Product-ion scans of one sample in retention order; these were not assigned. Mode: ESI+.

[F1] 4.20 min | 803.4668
(803.461 100)

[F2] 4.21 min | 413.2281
(413.226 100) (103.073 4) (410.721 4) (133.085 4)

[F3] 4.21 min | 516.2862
(516.283 100) (513.776 4) (513.275 4) (144.075 3)
(514.282 2) (133.085 2) (233.064 1) (177.115 1)

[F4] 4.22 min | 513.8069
(177.112 100) (144.077 79) (196.083 68) (491.256 63)
(233.064 62) (166.090 48) (218.095 42) (189.043 42)

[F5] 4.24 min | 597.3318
(597.327 100) (594.822 8) (595.323 6) (594.316 4)
(537.296 3) (393.215 3) (581.315 2) (144.075 2)
(525.287 2) (481.256 2) (437.238 2)

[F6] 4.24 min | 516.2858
(516.283 100) (513.275 7) (514.268 5)

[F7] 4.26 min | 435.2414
(435.238 100) (432.731 5) (233.068 5) (103.075 4)
(433.233 4) (433.733 3) (432.230 2) (251.082 2)

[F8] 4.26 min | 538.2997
(538.298 100) (166.090 4) (535.787 2) (133.085 2)
(535.279 2) (144.078 2) (536.286 1)

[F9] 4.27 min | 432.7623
(147.097 100) (277.093 89) (103.075 77) (251.085 60)
(133.085 57) (195.105 49) (144.076 44) (177.114 44)

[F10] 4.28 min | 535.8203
(177.112 100) (133.086 96) (144.077 90) (262.124 63)
(166.088 54) (251.085 49)

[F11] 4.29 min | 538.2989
(538.298 100) (535.287 6) (536.290 5) (535.797 5)

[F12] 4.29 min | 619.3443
(619.341 100) (616.842 5) (617.341 5)

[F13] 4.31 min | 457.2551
(457.253 100) (454.246 6) (454.745 4) (103.075 2)
(455.244 2) (196.082 2) (177.112 2) (233.067 2)
(277.092 2) (189.043 2) (133.085 1) (163.028 1)
(432.733 1) (455.749 1) (321.114 1) (391.199 1)
(199.092 1) (251.081 1)

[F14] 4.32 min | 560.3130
(560.310 100) (557.303 5) (557.811 4) (144.077 4)
(177.112 4) (133.084 3) (166.088 2) (558.302 2)

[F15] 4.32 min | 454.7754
(103.076 100) (233.069 90) (133.087 88) (174.071 88)
(189.041 80) (129.072 77) (207.056 72) (151.085 66)
(432.226 60) (277.095 55) (251.077 49)

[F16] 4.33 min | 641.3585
(641.354 100) (638.860 11) (638.345 10) (639.347 7)
(639.847 5) (525.300 4) (569.315 3)

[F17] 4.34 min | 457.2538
(457.251 100) (277.095 5) (144.075 5) (454.242 5)

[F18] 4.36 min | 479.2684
(479.265 100) (476.757 4) (476.256 4) (103.076 3)
(177.109 2) (477.262 2) (147.101 1) (233.067 1)
(191.125 1) (151.082 1) (189.046 1) (133.087 1)

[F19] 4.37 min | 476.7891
(177.113 100) (147.102 88) (191.127 60) (144.074 59)
(173.097 53) (133.086 50) (189.045 49) (475.239 46)
(221.140 40) (251.078 36) (103.074 36) (195.108 35)
(218.103 35) (145.014 33) (207.052 33) (188.102 32)
(233.072 32)

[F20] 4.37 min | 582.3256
(582.323 100) (579.816 7) (144.076 6) (133.088 6)
(579.313 5) (166.091 4)

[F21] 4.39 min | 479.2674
(479.266 100) (476.258 16) (477.268 15) (476.760 8)

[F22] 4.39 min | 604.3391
(604.336 100) (144.075 4) (601.332 3) (133.088 2)
(177.110 2) (601.829 2) (166.087 2)

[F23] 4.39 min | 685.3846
(685.381 100) (437.238 6) (682.872 5) (682.370 4)
(625.334 3) (133.085 3)

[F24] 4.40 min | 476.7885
(102.064 100) (233.068 51)

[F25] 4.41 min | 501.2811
(501.279 100) (498.777 5) (498.271 5) (499.269 2)
(103.073 2) (133.088 2) (189.050 2) (233.071 2)
(147.102 2) (479.267 2) (145.017 1) (151.085 1)
(173.095 1) (144.075 1) (251.081 1)

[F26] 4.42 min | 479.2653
(479.262 100) (477.266 31) (233.068 11) (476.750 9)
(133.086 8) (277.100 8) (166.094 7) (177.111 7)
(124.081 5) (321.119 5)

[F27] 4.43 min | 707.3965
(707.394 100) (704.390 10) (177.109 6) (569.314 5)
(481.261 4) (144.078 4) (613.338 3) (525.300 3)
(704.888 3)

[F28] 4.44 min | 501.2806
(501.279 100) (498.768 13) (133.086 7) (499.274 6)
(103.074 6)

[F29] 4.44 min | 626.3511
(626.349 100) (166.086 4) (133.086 3) (624.336 3)

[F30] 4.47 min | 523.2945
(523.292 100) (520.284 5) (520.784 4) (521.284 3)
(103.073 3) (177.112 2) (133.085 2) (151.086 1)
(173.096 1) (277.095 1)

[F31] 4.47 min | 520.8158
(144.078 100) (166.088 84) (133.083 61) (103.075 57)
(277.094 56) (519.253 46)

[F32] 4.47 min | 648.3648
(648.363 100) (645.860 6) (177.114 6) (166.091 4)
(188.100 4) (133.087 4) (144.074 3)

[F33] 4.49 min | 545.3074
(545.305 100) (542.797 5) (542.295 3) (144.078 2)
(177.111 2) (133.086 2) (543.300 1) (151.087 1)
(233.068 1) (331.173 1) (188.101 1) (103.077 1)
(147.098 1)

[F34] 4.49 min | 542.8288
(177.111 100) (151.084 88) (133.085 81) (144.078 66)
(103.076 65) (195.111 48) (221.142 48) (191.127 44)
(277.091 40) (147.101 39) (188.101 38) (251.076 34)
(301.162 34)

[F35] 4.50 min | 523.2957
(523.291 100) (521.293 56) (133.085 11) (177.113 8)
(102.066 8) (521.610 7) (520.785 5) (146.094 4)
(103.075 4)

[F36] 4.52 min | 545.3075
(545.305 100) (542.788 7) (151.085 5) (103.075 5)
(177.113 4) (233.068 4) (189.044 3) (166.088 3)
(523.611 3) (543.309 3) (133.085 3) (542.305 3)

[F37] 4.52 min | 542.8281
(233.071 100) (133.085 94) (144.077 89) (177.112 68)
(151.087 53) (189.045 49)

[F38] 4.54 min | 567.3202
(567.317 100) (564.812 4) (103.074 3) (147.101 2)
(144.072 2) (565.318 2) (133.085 2) (564.304 2)
(233.066 2) (277.101 2)

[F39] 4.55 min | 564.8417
(133.086 100) (144.078 87) (147.103 82) (562.256 67)
(177.116 62) (103.076 53) (221.134 52) (173.095 47)
(191.126 44)

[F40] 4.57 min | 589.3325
(589.330 100) (586.824 4) (151.083 3) (133.085 3)
(147.099 2) (586.325 2) (103.073 2) (144.075 1)

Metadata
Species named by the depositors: Homo sapiens
Acquired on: maXis
This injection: material: child mattress dust
Study: Mattress Dust
Repository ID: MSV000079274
